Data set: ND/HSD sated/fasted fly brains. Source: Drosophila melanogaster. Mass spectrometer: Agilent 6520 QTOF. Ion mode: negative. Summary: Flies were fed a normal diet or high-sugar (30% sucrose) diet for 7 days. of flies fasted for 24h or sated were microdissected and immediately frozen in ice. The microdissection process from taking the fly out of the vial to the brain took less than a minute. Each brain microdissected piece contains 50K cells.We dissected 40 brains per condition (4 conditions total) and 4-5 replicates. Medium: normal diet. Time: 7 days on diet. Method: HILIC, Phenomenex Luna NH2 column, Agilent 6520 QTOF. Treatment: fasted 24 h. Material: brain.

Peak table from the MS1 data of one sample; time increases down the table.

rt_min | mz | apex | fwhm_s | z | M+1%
30.09 | 176.929 | 9.9e2 | 15 | - | -
30.09 | 253.020 | 8.3e2 | 21 | - | -
30.09 | 287.915 | 7.4e2 | 9 | - | -
30.11 | 186.972 | 1.1e3 | 20 | - | -
30.11 | 209.065 | 6.9e2 | 11 | - | -
30.14 | 208.070 | 1.8e3 | 239 | - | -
30.14 | 194.939 | 1.8e3 | 48 | - | -
30.14 | 193.054 | 9.6e2 | 54 | - | -
30.14 | 134.973 | 7.0e2 | 46 | - | -
30.16 | 311.903 | 9.5e2 | 22 | - | -
30.16 | 560.804 | 7.6e2 | 34 | - | -
30.18 | 330.917 | 7.6e2 | 16 | - | -
30.19 | 248.974 | 2.1e3 | 17 | - | -
30.19 | 138.938 | 8.5e2 | 24 | - | -
30.21 | 186.976 | 9.2e2 | 13 | - | -
30.21 | 212.912 | 7.3e2 | 16 | - | -
30.23 | 214.914 | 9.7e2 | 17 | - | -
30.24 | 356.995 | 1.1e3 | 58 | - | -
30.24 | 247.051 | 8.0e2 | 10 | - | -
30.26 | 233.043 | 8.8e2 | 36 | - | -
30.33 | 199.170 | 8.6e2 | 81 | - | -
30.33 | 254.905 | 7.7e2 | 21 | - | -
30.38 | 233.047 | 9.1e2 | 18 | - | -
30.39 | 285.048 | 1.2e3 | 39 | - | -
30.39 | 311.909 | 7.1e2 | 19 | - | -
30.41 | 285.096 | 1.1e3 | 16 | - | -
30.43 | 214.915 | 9.1e2 | 19 | - | -
30.44 | 477.841 | 9.8e2 | 15 | - | -
30.46 | 235.184 | 1.0e3 | 8 | - | -
30.49 | 288.909 | 1.7e3 | 121 | - | -
30.49 | 253.018 | 9.9e2 | 12 | - | -
30.49 | 150.935 | 7.1e2 | 12 | - | -
30.51 | 248.971 | 2.0e3 | 13 | - | -
30.51 | 723.478 | 1.2e3 | 37 | 1 | 42
30.51 | 253.023 | 8.9e2 | 13 | - | -
30.51 | 313.906 | 6.9e2 | 15 | - | -
30.53 | 293.891 | 1.4e3 | 76 | - | -
30.53 | 416.875 | 8.2e2 | 32 | - | -
30.53 | 177.043 | 7.1e2 | 6 | - | -
30.58 | 270.879 | 1.4e3 | 7 | - | -
30.58 | 441.871 | 9.5e2 | 63 | - | -
30.59 | 257.924 | 1.4e3 | 92 | - | -
30.63 | 958.972 | 9.5e2 | 43 | - | -
30.66 | 194.936 | 1.2e3 | 7 | - | -
30.68 | 193.053 | 8.7e2 | 12 | - | -
30.69 | 533.812 | 1.0e3 | 38 | - | -
30.69 | 196.907 | 8.3e2 | 37 | - | -
30.69 | 227.203 | 7.8e2 | 27 | - | -
30.69 | 311.906 | 7.4e2 | 60 | - | -
30.71 | 233.042 | 7.8e2 | 17 | - | -
30.71 | 374.850 | 7.1e2 | 7 | - | -
30.73 | 254.906 | 7.5e2 | 20 | - | -
30.74 | 577.825 | 9.2e2 | 10 | - | -
30.74 | 710.972 | 8.1e2 | 78 | - | -
30.76 | 177.039 | 8.7e2 | 15 | - | -
30.78 | 233.924 | 1.9e3 | 43 | - | -
30.78 | 318.887 | 1.2e3 | 86 | - | -
30.79 | 165.020 | 7.3e2 | 27 | - | -
30.79 | 260.917 | 7.3e2 | 23 | - | -
30.81 | 1002.930 | 1.3e3 | 4 | - | -
30.83 | 285.047 | 1.1e3 | 35 | - | -
30.84 | 171.139 | 1.3e3 | 111 | - | -
30.84 | 259.924 | 8.1e2 | 10 | - | -
30.86 | 259.920 | 1.2e3 | 17 | - | -
30.88 | 257.925 | 1.3e3 | 22 | - | -
30.88 | 287.912 | 8.5e2 | 62 | - | -
30.89 | 214.913 | 1.0e3 | 93 | - | -
30.93 | 330.913 | 7.1e2 | 8 | - | -
30.94 | 723.982 | 9.8e2 | 98 | - | -
30.94 | 253.018 | 8.6e2 | 15 | - | -
30.98 | 435.083 | 1.8e3 | 22 | 1 | 28
30.99 | 283.263 | 1.4e3 | 7 | - | -
30.99 | 579.816 | 1.0e3 | 39 | - | -
30.99 | 455.835 | 9.0e2 | 131 | - | -
30.99 | 417.076 | 8.2e2 | 22 | - | -
30.99 | 150.936 | 7.6e2 | 23 | - | -
31.03 | 270.881 | 1.6e3 | 31 | - | -
31.08 | 186.973 | 1.2e3 | 6 | - | -
31.08 | 120.041 | 7.9e2 | 19 | - | -
31.08 | 501.839 | 7.4e2 | 41 | - | -
31.09 | 415.877 | 8.2e2 | 4 | - | -
31.14 | 285.050 | 1.0e3 | 5 | - | -
31.14 | 330.917 | 7.0e2 | 25 | - | -
31.16 | 499.844 | 8.1e2 | 56 | - | -
31.18 | 210.926 | 2.4e3 | 34 | - | -
31.18 | 415.870 | 9.4e2 | 9 | - | -
31.19 | 440.872 | 1.7e3 | 111 | - | -
31.19 | 710.469 | 9.1e2 | 44 | - | -
31.19 | 416.874 | 7.4e2 | 20 | - | -
31.19 | 724.484 | 7.0e2 | 34 | - | -
31.24 | 176.928 | 7.2e2 | 21 | - | -
31.33 | 199.169 | 7.2e2 | 9 | - | -
31.34 | 415.877 | 9.5e2 | 9 | - | -
31.36 | 259.922 | 9.0e2 | 55 | - | -
31.38 | 150.934 | 7.2e2 | 7 | - | -
31.41 | 227.201 | 7.3e2 | 45 | - | -
31.43 | 137.937 | 7.1e2 | 23 | - | -
31.44 | 1034.993 | 8.5e2 | 53 | - | -
31.46 | 234.922 | 1.7e3 | 117 | - | -
31.46 | 691.969 | 7.0e2 | 9 | - | -
31.48 | 594.776 | 8.2e2 | 76 | - | -
31.53 | 143.110 | 1.2e3 | 12 | - | -
31.53 | 415.873 | 9.0e2 | 82 | - | -
31.53 | 656.790 | 7.9e2 | 46 | - | -
31.53 | 413.825 | 7.7e2 | 18 | - | -
31.56 | 416.873 | 7.5e2 | 40 | - | -
31.58 | 143.108 | 1.8e3 | 163 | - | -
31.58 | 536.804 | 9.8e2 | 12 | - | -
31.59 | 120.038 | 8.5e2 | 52 | - | -
31.59 | 533.818 | 7.7e2 | 13 | - | -
31.61 | 253.021 | 8.8e2 | 34 | - | -
31.61 | 287.912 | 8.2e2 | 15 | - | -
31.63 | 710.472 | 7.3e2 | 20 | - | -
31.64 | 458.831 | 1.2e3 | 51 | - | -
31.64 | 439.873 | 1.0e3 | 10 | - | -
31.66 | 235.181 | 9.4e2 | 71 | - | -
31.66 | 413.873 | 8.2e2 | 9 | - | -
31.68 | 196.903 | 7.2e2 | 45 | - | -
31.69 | 691.974 | 1.1e3 | 50 | - | -
31.69 | 176.929 | 7.2e2 | 25 | - | -
31.71 | 233.924 | 1.9e3 | 74 | - | -
31.71 | 272.877 | 7.5e2 | 10 | - | -
31.73 | 310.902 | 2.1e3 | 95 | - | -
31.73 | 192.903 | 1.4e3 | 103 | - | -
31.73 | 254.906 | 7.4e2 | 48 | - | -
31.74 | 210.926 | 2.5e3 | 9 | - | -
31.74 | 255.233 | 2.3e3 | 235 | - | -
31.74 | 274.882 | 1.4e3 | 9 | - | -
31.74 | 199.170 | 9.5e2 | 62 | - | -
31.74 | 209.068 | 8.6e2 | 56 | - | -
31.74 | 152.932 | 7.8e2 | 12 | - | -
31.76 | 194.939 | 1.7e3 | 136 | - | -
31.76 | 134.973 | 7.3e2 | 34 | - | -
31.78 | 710.973 | 8.3e2 | 83 | - | -
31.79 | 233.044 | 1.1e3 | 40 | - | -
31.79 | 356.992 | 1.1e3 | 13 | - | -
31.79 | 441.869 | 8.2e2 | 8 | - | -
31.81 | 983.996 | 1.0e3 | 120 | - | -
31.83 | 285.099 | 1.5e3 | 27 | - | -
31.83 | 287.910 | 8.2e2 | 8 | - | -
31.84 | 150.937 | 9.3e2 | 22 | - | -
31.84 | 413.821 | 8.4e2 | 10 | - | -
31.84 | 413.873 | 7.6e2 | 20 | - | -
31.84 | 354.856 | 7.0e2 | 54 | - | -
31.86 | 285.047 | 1.4e3 | 101 | - | -
31.86 | 138.939 | 8.8e2 | 82 | - | -
31.86 | 199.166 | 7.9e2 | 8 | - | -
31.86 | 330.913 | 6.9e2 | 8 | - | -
31.89 | 270.883 | 1.5e3 | 12 | - | -
31.89 | 997.013 | 1.4e3 | 79 | - | -
31.89 | 186.972 | 1.4e3 | 20 | - | -
31.89 | 274.880 | 1.3e3 | 72 | - | -
31.89 | 173.077 | 6.9e2 | 80 | - | -
31.91 | 723.480 | 1.1e3 | 61 | - | -
31.91 | 458.827 | 1.1e3 | 38 | - | -
31.91 | 294.889 | 1.0e3 | 50 | - | -
31.91 | 293.891 | 9.9e2 | 15 | - | -
31.93 | 270.880 | 1.7e3 | 76 | - | -
31.93 | 177.042 | 1.2e3 | 92 | - | -
31.93 | 358.879 | 1.0e3 | 49 | - | -
31.93 | 519.849 | 9.9e2 | 91 | - | -
31.94 | 193.054 | 1.1e3 | 24 | - | -
31.94 | 430.834 | 8.9e2 | 80 | - | -
31.96 | 247.048 | 9.9e2 | 7 | - | -
31.96 | 287.913 | 8.1e2 | 6 | - | -
31.98 | 257.923 | 1.6e3 | 19 | - | -
31.98 | 380.904 | 8.3e2 | 12 | - | -
31.98 | 656.792 | 7.9e2 | 32 | 1 | 52
31.99 | 439.875 | 9.0e2 | 50 | - | -
31.99 | 520.846 | 7.6e2 | 46 | - | -
31.99 | 254.904 | 7.0e2 | 13 | - | -
32.01 | 318.888 | 9.7e2 | 66 | - | -
32.01 | 364.891 | 8.2e2 | 23 | - | -
32.03 | 259.921 | 9.6e2 | 7 | - | -
32.04 | 330.916 | 7.0e2 | 28 | - | -
32.06 | 356.995 | 1.4e3 | 118 | - | -
32.08 | 968.994 | 8.5e2 | 14 | - | -
32.08 | 1034.997 | 8.2e2 | 11 | - | -
32.08 | 807.993 | 7.4e2 | 9 | - | -
32.08 | 1031.980 | 7.0e2 | 88 | - | -
32.09 | 156.946 | 2.3e3 | 200 | - | -
32.09 | 535.808 | 1.1e3 | 46 | - | -
32.09 | 253.020 | 9.0e2 | 12 | - | -
32.09 | 417.077 | 8.4e2 | 12 | - | -
32.09 | 212.912 | 7.5e2 | 21 | - | -
32.09 | 413.822 | 7.1e2 | 10 | - | -
32.11 | 435.083 | 1.5e3 | 15 | - | -
32.11 | 294.893 | 9.1e2 | 16 | - | -
32.13 | 285.098 | 1.7e3 | 31 | - | -
32.13 | 115.076 | 1.1e3 | 41 | - | -
32.13 | 98.953 | 8.8e2 | 8 | - | -
32.13 | 247.052 | 8.5e2 | 25 | - | -
32.14 | 227.200 | 1.0e3 | 20 | - | -
32.14 | 59.015 | 9.4e2 | 26 | - | -
32.14 | 212.916 | 7.2e2 | 12 | - | -
32.16 | 457.832 | 1.1e3 | 47 | - | -
32.16 | 176.930 | 7.9e2 | 12 | - | -
32.16 | 253.018 | 7.5e2 | 18 | - | -
32.18 | 536.807 | 1.0e3 | 52 | - | -
32.18 | 380.901 | 8.3e2 | 16 | - | -
32.18 | 314.902 | 7.6e2 | 40 | - | -
32.18 | 259.918 | 7.4e2 | 11 | - | -
32.19 | 577.822 | 1.0e3 | 25 | - | -
32.21 | 358.879 | 9.0e2 | 59 | - | -
32.23 | 208.072 | 1.5e3 | 8 | - | -
32.31 | 294.889 | 8.8e2 | 48 | - | -
32.34 | 370.869 | 9.9e2 | 5 | - | -
32.34 | 186.974 | 9.5e2 | 55 | - | -
32.38 | 374.851 | 7.1e2 | 18 | - | -
32.38 | 434.969 | 7.0e2 | 37 | - | -
32.43 | 413.871 | 7.2e2 | 10 | - | -
32.44 | 259.922 | 7.0e2 | 21 | - | -
32.48 | 288.908 | 1.4e3 | 15 | - | -
32.48 | 59.015 | 7.3e2 | 26 | - | -
32.53 | 458.834 | 9.5e2 | 11 | - | -
32.54 | 254.908 | 7.9e2 | 19 | - | -
32.56 | 214.912 | 8.9e2 | 35 | - | -
32.58 | 311.905 | 7.1e2 | 31 | - | -
32.59 | 209.069 | 7.2e2 | 26 | - | -
32.61 | 274.881 | 1.1e3 | 145 | - | -
32.64 | 208.070 | 1.7e3 | 30 | - | -
32.64 | 380.904 | 9.1e2 | 35 | - | -
32.66 | 212.912 | 7.6e2 | 26 | - | -
32.66 | 129.092 | 7.6e2 | 39 | - | -
32.68 | 199.170 | 7.6e2 | 17 | - | -
32.68 | 577.819 | 7.0e2 | 38 | - | -
32.69 | 194.937 | 1.3e3 | 17 | - | -
32.69 | 233.044 | 1.2e3 | 12 | - | -
32.73 | 579.817 | 7.1e2 | 55 | - | -
32.74 | 435.084 | 1.5e3 | 28 | - | -
32.74 | 259.920 | 8.4e2 | 36 | - | -
32.74 | 517.848 | 7.5e2 | 17 | - | -
32.74 | 417.073 | 7.0e2 | 8 | - | -
32.78 | 414.873 | 1.8e3 | 119 | - | -
32.78 | 287.911 | 7.1e2 | 24 | - | -
32.78 | 152.932 | 7.0e2 | 9 | - | -
32.79 | 594.776 | 7.1e2 | 45 | - | -
32.81 | 235.182 | 8.9e2 | 71 | - | -
32.81 | 150.936 | 7.5e2 | 24 | - | -
32.83 | 193.053 | 9.2e2 | 23 | - | -
32.84 | 186.975 | 8.4e2 | 10 | - | -
32.86 | 352.860 | 1.4e3 | 12 | - | -
32.88 | 283.265 | 1.4e3 | 14 | - | -
32.88 | 723.478 | 8.2e2 | 37 | - | -
32.89 | 293.890 | 8.3e2 | 63 | - | -
32.91 | 370.869 | 1.2e3 | 44 | - | -
32.93 | 233.924 | 1.5e3 | 45 | - | -
32.93 | 330.919 | 9.1e2 | 13 | - | -
32.93 | 318.891 | 8.8e2 | 10 | - | -
32.93 | 274.879 | 8.8e2 | 11 | - | -
32.96 | 983.990 | 1.1e3 | 15 | - | -
32.96 | 192.905 | 1.0e3 | 4 | - | -
32.96 | 227.202 | 8.0e2 | 54 | - | -
32.96 | 1034.988 | 7.7e2 | 10 | - | -
32.98 | 517.855 | 7.3e2 | 8 | - | -
32.99 | 458.829 | 8.5e2 | 85 | - | -
33.01 | 247.054 | 8.2e2 | 8 | - | -
33.03 | 129.093 | 7.7e2 | 19 | - | -
33.03 | 199.169 | 7.6e2 | 10 | - | -
33.03 | 413.870 | 7.0e2 | 14 | - | -
33.04 | 285.050 | 1.4e3 | 9 | - | -
33.04 | 518.851 | 1.3e3 | 17 | - | -
33.04 | 253.021 | 9.7e2 | 43 | - | -
33.08 | 457.831 | 1.0e3 | 70 | - | -
33.09 | 208.070 | 1.5e3 | 94 | - | -
33.09 | 500.839 | 9.9e2 | 88 | - | -
33.11 | 285.048 | 1.1e3 | 29 | - | -
33.11 | 724.485 | 7.0e2 | 25 | - | -
33.13 | 536.807 | 8.4e2 | 62 | - | -
33.14 | 171.138 | 1.5e3 | 182 | - | -
33.14 | 430.831 | 7.2e2 | 32 | - | -
33.16 | 517.851 | 7.8e2 | 29 | - | -
33.19 | 192.902 | 8.6e2 | 8 | - | -
33.19 | 196.902 | 7.9e2 | 31 | - | -
33.21 | 210.924 | 2.3e3 | 28 | - | -
33.21 | 723.980 | 7.7e2 | 22 | - | -
33.26 | 412.828 | 1.5e3 | 7 | - | -
33.26 | 318.888 | 1.2e3 | 29 | - | -
33.28 | 192.903 | 1.0e3 | 63 | - | -
33.28 | 177.037 | 8.6e2 | 8 | - | -
33.28 | 138.939 | 7.9e2 | 78 | - | -
33.29 | 285.099 | 1.5e3 | 101 | - | -
33.31 | 440.872 | 1.1e3 | 40 | - | -
33.33 | 194.939 | 1.5e3 | 73 | - | -
33.34 | 199.170 | 8.4e2 | 19 | - | -
33.34 | 358.879 | 7.9e2 | 20 | - | -
33.38 | 412.824 | 1.3e3 | 59 | - | -
33.39 | 354.853 | 8.4e2 | 4 | - | -
33.41 | 234.924 | 1.0e3 | 6 | - | -
33.46 | 193.054 | 1.1e3 | 38 | - | -
33.46 | 417.075 | 7.1e2 | 17 | - | -
33.48 | 356.998 | 7.6e2 | 25 | - | -
33.51 | 475.840 | 1.9e3 | 8 | - | -
33.51 | 247.047 | 9.0e2 | 18 | - | -
33.51 | 330.915 | 8.4e2 | 30 | - | -
33.51 | 413.874 | 7.2e2 | 8 | - | -
33.51 | 209.068 | 7.0e2 | 11 | - | -
33.54 | 723.477 | 8.1e2 | 56 | - | -
33.58 | 248.971 | 2.0e3 | 8 | - | -
33.58 | 233.044 | 1.1e3 | 37 | - | -
33.58 | 257.925 | 8.1e2 | 21 | - | -
33.58 | 249.022 | 7.4e2 | 6 | - | -
33.59 | 210.922 | 1.9e3 | 8 | - | -
33.59 | 370.868 | 8.7e2 | 84 | - | -
33.61 | 1000.922 | 2.3e3 | 4 | - | -
33.61 | 1015.984 | 2.0e3 | 5 | 1 | 30
33.61 | 691.975 | 1.5e3 | 4 | - | -
33.61 | 1030.012 | 1.4e3 | 21 | - | -
33.61 | 958.974 | 1.0e3 | 56 | - | -
33.61 | 968.999 | 9.7e2 | 7 | - | -
33.61 | 285.046 | 8.2e2 | 9 | - | -
33.61 | 807.992 | 8.2e2 | 24 | - | -
33.61 | 1031.980 | 7.5e2 | 76 | - | -
33.61 | 706.993 | 7.0e2 | 26 | - | -
33.64 | 199.173 | 7.8e2 | 14 | - | -
33.66 | 233.923 | 1.3e3 | 6 | - | -
33.68 | 132.937 | 1.4e3 | 125 | - | -
33.69 | 352.858 | 1.2e3 | 41 | - | -
33.73 | 234.922 | 1.3e3 | 87 | - | -
33.74 | 285.049 | 1.0e3 | 8 | - | -
33.78 | 176.929 | 7.4e2 | 51 | - | -
33.79 | 214.914 | 8.4e2 | 19 | - | -
33.81 | 247.050 | 1.2e3 | 19 | - | -
33.81 | 370.871 | 8.7e2 | 10 | - | -
33.84 | 476.839 | 1.8e3 | 92 | - | -
33.88 | 318.888 | 9.5e2 | 25 | - | -
33.89 | 517.850 | 7.2e2 | 58 | - | -
33.91 | 254.905 | 7.4e2 | 20 | - | -
33.93 | 440.872 | 1.1e3 | 59 | - | -
33.96 | 233.924 | 1.3e3 | 36 | - | -
33.96 | 257.924 | 9.7e2 | 40 | - | -
33.96 | 186.974 | 7.1e2 | 11 | - | -
33.98 | 194.936 | 1.4e3 | 18 | - | -
34.01 | 270.881 | 1.3e3 | 96 | - | -
34.01 | 227.202 | 7.0e2 | 48 | - | -
34.04 | 518.849 | 1.2e3 | 48 | - | -
34.06 | 285.046 | 1.0e3 | 17 | - | -
34.06 | 293.889 | 7.4e2 | 25 | - | -
34.09 | 958.977 | 7.2e2 | 13 | - | -
34.13 | 287.912 | 7.0e2 | 9 | - | -
34.14 | 193.054 | 9.3e2 | 30 | - | -
34.16 | 356.995 | 8.9e2 | 25 | - | -
34.16 | 235.180 | 8.1e2 | 11 | - | -
34.18 | 535.806 | 7.4e2 | 27 | - | -
34.19 | 518.849 | 1.2e3 | 85 | - | -
34.23 | 255.234 | 2.2e3 | 50 | - | -
34.23 | 247.050 | 9.1e2 | 16 | - | -
34.24 | 983.991 | 1.1e3 | 8 | - | -
34.24 | 1030.013 | 9.9e2 | 87 | - | -
34.31 | 356.992 | 8.8e2 | 10 | - | -
34.31 | 114.926 | 7.8e2 | 44 | - | -
34.33 | 227.202 | 8.7e2 | 9 | - | -
34.36 | 969.003 | 7.4e2 | 28 | - | -
34.39 | 199.169 | 8.3e2 | 20 | - | -
34.41 | 285.102 | 1.2e3 | 4 | - | -
34.41 | 209.069 | 7.5e2 | 20 | - | -
34.48 | 691.973 | 1.0e3 | 24 | - | -
34.51 | 235.183 | 8.1e2 | 29 | - | -
34.53 | 233.044 | 1.2e3 | 64 | - | -
34.53 | 257.926 | 8.9e2 | 5 | - | -
34.54 | 193.055 | 9.5e2 | 10 | - | -
34.54 | 330.915 | 7.3e2 | 22 | - | -
34.54 | 318.889 | 7.3e2 | 37 | - | -
34.59 | 193.052 | 8.6e2 | 10 | - | -
34.59 | 176.930 | 7.9e2 | 45 | - | -
34.64 | 235.180 | 7.3e2 | 6 | - | -
34.66 | 248.975 | 1.7e3 | 10 | - | -
34.66 | 473.842 | 1.2e3 | 13 | - | -
34.71 | 293.892 | 7.0e2 | 9 | - | -
34.76 | 141.016 | 7.8e2 | 37 | - | -
34.81 | 270.881 | 1.5e3 | 18 | - | -
34.81 | 259.923 | 7.4e2 | 7 | - | -
34.81 | 364.890 | 6.9e2 | 92 | - | -
34.86 | 440.874 | 8.4e2 | 15 | - | -
34.89 | 458.831 | 7.2e2 | 27 | - | -
34.96 | 270.883 | 1.2e3 | 6 | - | -
34.99 | 247.050 | 8.0e2 | 11 | - | -
35.04 | 476.841 | 1.3e3 | 30 | - | -
35.04 | 193.054 | 1.3e3 | 20 | - | -
35.04 | 312.908 | 1.2e3 | 18 | - | -
35.04 | 199.169 | 1.0e3 | 28 | - | -
35.04 | 253.020 | 7.7e2 | 46 | - | -
35.06 | 210.925 | 2.4e3 | 44 | - | -
35.06 | 194.939 | 1.9e3 | 81 | - | -
35.06 | 233.924 | 1.5e3 | 57 | - | -
35.06 | 270.879 | 1.4e3 | 9 | - | -
35.06 | 412.824 | 1.1e3 | 79 | 1 | 37
35.06 | 150.936 | 1.0e3 | 18 | - | -
35.06 | 358.880 | 8.0e2 | 51 | - | -
35.06 | 94.981 | 7.5e2 | 15 | - | -
35.06 | 535.810 | 6.9e2 | 21 | - | -
35.08 | 288.907 | 1.4e3 | 8 | - | -
35.08 | 283.264 | 1.4e3 | 149 | - | -
35.08 | 285.097 | 1.3e3 | 26 | - | -
35.08 | 121.029 | 1.0e3 | 31 | - | -
35.08 | 356.994 | 8.8e2 | 55 | - | -
35.09 | 143.108 | 1.7e3 | 43 | - | -
35.09 | 208.070 | 1.6e3 | 80 | - | -
35.09 | 318.887 | 9.8e2 | 30 | - | -
35.09 | 227.201 | 7.7e2 | 32 | - | -
